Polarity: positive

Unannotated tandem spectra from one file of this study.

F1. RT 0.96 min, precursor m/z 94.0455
[62.0244]=0.47
[67.9987]=0.06
[71.0297]=1.00
[94.0454]=0.04

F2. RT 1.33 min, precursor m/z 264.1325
[56.0502]=0.37
[69.0341]=0.21
[70.0657]=0.18
[74.0606]=0.26
[86.0605]=0.28
[98.0604]=0.54
[102.0553]=0.34
[112.0396]=0.24
[118.0865]=0.37
[144.0655]=0.64
[186.0760]=0.42
[200.0917]=0.26
[218.1022]=0.18
[246.0970]=1.00

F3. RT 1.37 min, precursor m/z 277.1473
[58.0294]=0.10
[69.0705]=0.26
[86.0969]=0.48
[88.0398]=0.22
[97.0288]=0.18
[98.0968]=0.13
[114.1028]=0.24
[119.0493]=0.39
[132.1019]=0.24
[143.0577]=0.16
[147.0440]=1.00
[212.1281]=0.20
[230.1386]=0.54
[258.1334]=0.59

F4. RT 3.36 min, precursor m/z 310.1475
[55.0549]=0.10
[69.0705]=0.30
[72.0813]=0.19
[86.0969]=1.00
[107.0494]=0.15
[115.0393]=0.17
[130.0863]=0.17
[133.0285]=0.31
[147.1128]=0.40
[163.0389]=0.66
[211.1190]=0.09
[232.0966]=0.13
[264.1440]=0.62
[291.1449]=0.24

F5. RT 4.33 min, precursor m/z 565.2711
[72.0813]=0.15
[86.0969]=0.53
[129.1024]=0.09
[138.0547]=0.09
[174.0760]=0.16
[207.1127]=1.00
[219.1128]=0.14
[237.1232]=0.91
[265.1180]=0.75
[283.1285]=0.32
[378.2020]=0.26
[403.2184]=0.18
[482.2324]=0.99
[547.2607]=0.99

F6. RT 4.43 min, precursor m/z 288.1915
[55.0549]=0.08
[72.0813]=0.75
[86.0969]=0.25
[107.0494]=0.08
[119.0493]=0.08
[123.0442]=0.08
[129.1023]=1.00
[132.1019]=0.20
[143.1178]=0.05
[157.0971]=0.41
[182.0837]=0.06
[211.0865]=0.04
[242.0572]=0.05
[271.1071]=0.04

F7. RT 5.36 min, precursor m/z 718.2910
[85.0289]=0.05
[145.0495]=0.04
[167.0702]=0.22
[193.0858]=0.06
[309.1118]=0.10
[341.1380]=0.70
[359.1485]=1.00
[683.2540]=0.11

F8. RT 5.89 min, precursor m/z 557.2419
[133.0648]=0.02
[163.0753]=0.32
[193.0859]=0.32
[279.1014]=0.02
[311.1276]=0.07
[325.1432]=0.05
[361.1642]=1.00

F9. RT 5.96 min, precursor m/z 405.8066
[69.0705]=0.09
[79.0547]=0.04
[96.0812]=0.13
[114.0916]=1.00
[132.1020]=0.04
[167.0702]=0.03
[209.1648]=0.10
[228.1593]=0.13
[322.2486]=0.04
[340.2586]=0.08
[405.8065]=0.71

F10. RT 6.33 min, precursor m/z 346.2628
[79.0548]=0.04
[96.0812]=0.10
[114.0916]=1.00
[132.1019]=0.03
[159.0918]=0.03
[209.1648]=0.05
[228.1593]=0.09
[322.9147]=0.05
[340.7614]=0.06

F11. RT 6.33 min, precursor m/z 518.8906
[96.0811]=0.05
[114.0916]=0.39
[132.1020]=0.02
[209.1648]=0.08
[228.1593]=0.16
[245.1858]=0.03
[322.2487]=0.05
[341.2433]=0.08
[396.3091]=0.02
[453.3415]=0.07
[509.8855]=0.06
[518.8907]=1.00

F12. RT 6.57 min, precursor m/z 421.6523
[69.0341]=0.21
[73.0653]=0.07
[89.0602]=0.60
[114.0916]=1.00
[133.0860]=0.32
[165.0911]=0.07
[177.1122]=0.12
[209.1647]=0.13
[228.1594]=0.15
[263.1487]=0.08
[322.2488]=0.06
[341.2440]=0.08
[378.2894]=0.06
[404.7342]=0.46
